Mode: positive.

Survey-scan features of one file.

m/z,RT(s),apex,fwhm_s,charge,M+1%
844.434,1868,8.3e3,25,-,-
609.450,1868,6.5e3,20,-,-
553.260,1871,1.2e4,50,-,-
1044.962,1873,2.6e4,43,-,-
807.775,1873,1.6e4,11,-,-
969.574,1873,6.0e3,20,-,-
1013.168,1875,3.9e4,46,-,-
1044.562,1875,1.3e4,15,-,-
1120.725,1875,1.0e4,13,-,-
188.018,1875,8.4e3,27,-,-
610.268,1875,6.2e3,36,-,-
1013.369,1877,3.6e4,41,-,-
142.097,1877,2.5e4,18,-,-
1013.770,1877,1.2e4,39,-,-
380.023,1877,1.0e4,13,-,-
189.018,1877,6.5e3,18,-,-
1045.364,1879,2.4e4,31,-,-
810.899,1879,1.3e4,45,-,-
1012.968,1881,3.3e4,46,-,-
843.973,1881,1.9e4,53,-,-
249.206,1881,1.7e4,166,-,-
844.125,1881,7.2e3,20,-,-
1045.563,1884,2.0e4,43,-,-
844.601,1884,8.6e3,25,-,-
844.140,1886,4.3e4,30,3,120
844.642,1886,3.9e4,43,-,-
266.232,1886,3.1e4,19,-,-
1012.565,1886,1.0e4,14,-,-
377.041,1888,4.0e4,21,-,-
1045.163,1888,3.2e4,48,-,-
379.038,1888,2.8e4,9,-,-
1044.762,1888,2.5e4,29,-,-
609.263,1888,1.5e4,18,-,-
236.184,1891,3.3e4,14,-,-
381.035,1891,1.4e4,34,-,-
844.629,1893,1.6e4,12,-,-
142.097,1895,2.8e4,25,-,-
1103.700,1895,8.1e3,54,-,-
189.017,1895,6.2e3,29,-,-
469.353,1898,3.3e4,82,-,-
224.185,1898,1.1e4,80,-,-
380.038,1898,4.8e3,39,-,-
540.932,1898,4.1e3,16,-,-
376.043,1902,1.7e4,14,-,-
415.197,1904,1.5e4,20,-,-
607.264,1904,9.0e3,28,-,-
377.041,1907,4.1e4,20,-,-
236.184,1907,3.0e4,41,-,-
570.324,1907,1.0e4,25,-,-
280.248,1909,7.8e3,30,-,-
198.185,1911,9.1e3,16,-,-
844.292,1911,8.0e3,20,-,-
142.098,1914,2.4e4,15,-,-
381.035,1914,1.1e4,15,-,-
553.261,1914,1.1e4,22,-,-
551.351,1918,1.2e4,43,-,-
808.291,1920,1.8e4,11,-,-
377.041,1922,3.8e4,11,-,-
142.097,1927,2.5e4,23,-,-
541.281,1927,2.5e4,61,-,-
553.595,1927,9.7e3,75,-,-
266.232,1931,2.6e4,18,-,-
382.029,1931,1.2e4,17,-,-
188.019,1931,9.1e3,14,-,-
469.353,1935,3.0e4,38,-,-
470.357,1935,1.6e4,52,-,-
609.299,1935,9.2e3,31,-,-
198.185,1935,7.2e3,25,-,-
348.564,1935,5.7e3,14,-,-
348.571,1936,1.5e4,10,-,-
697.153,1938,2.6e4,18,-,-
405.208,1938,4.4e3,14,-,-
235.165,1940,8.1e3,126,-,-
142.097,1942,2.2e4,13,-,-
376.029,1942,2.0e4,128,-,-
378.026,1942,1.7e4,315,-,-
143.118,1942,1.2e4,40,-,-
377.041,1945,4.1e4,22,-,-
266.232,1945,3.7e4,57,-,-
236.184,1945,3.3e4,66,-,-
215.163,1945,2.9e4,12,-,-
376.042,1945,2.2e4,29,-,-
224.185,1945,1.5e4,10,-,-
189.018,1945,7.8e3,25,-,-
810.447,1945,4.5e3,15,-,-
1140.652,1947,1.0e4,24,-,-
521.092,1947,8.6e3,62,-,-
540.933,1949,5.5e3,31,-,-
379.038,1951,3.0e4,31,-,-
280.248,1951,5.0e3,9,-,-
235.182,1958,1.7e4,11,-,-
609.263,1960,1.5e4,60,-,-
1240.938,1960,1.2e4,33,-,-
666.368,1962,2.2e4,7,-,-
993.101,1962,1.1e4,22,-,-
992.730,1962,8.5e3,40,-,-
1241.189,1964,1.8e4,33,-,-
541.280,1964,1.7e4,14,-,-
553.260,1964,1.2e4,55,-,-
992.553,1967,3.2e4,36,-,-
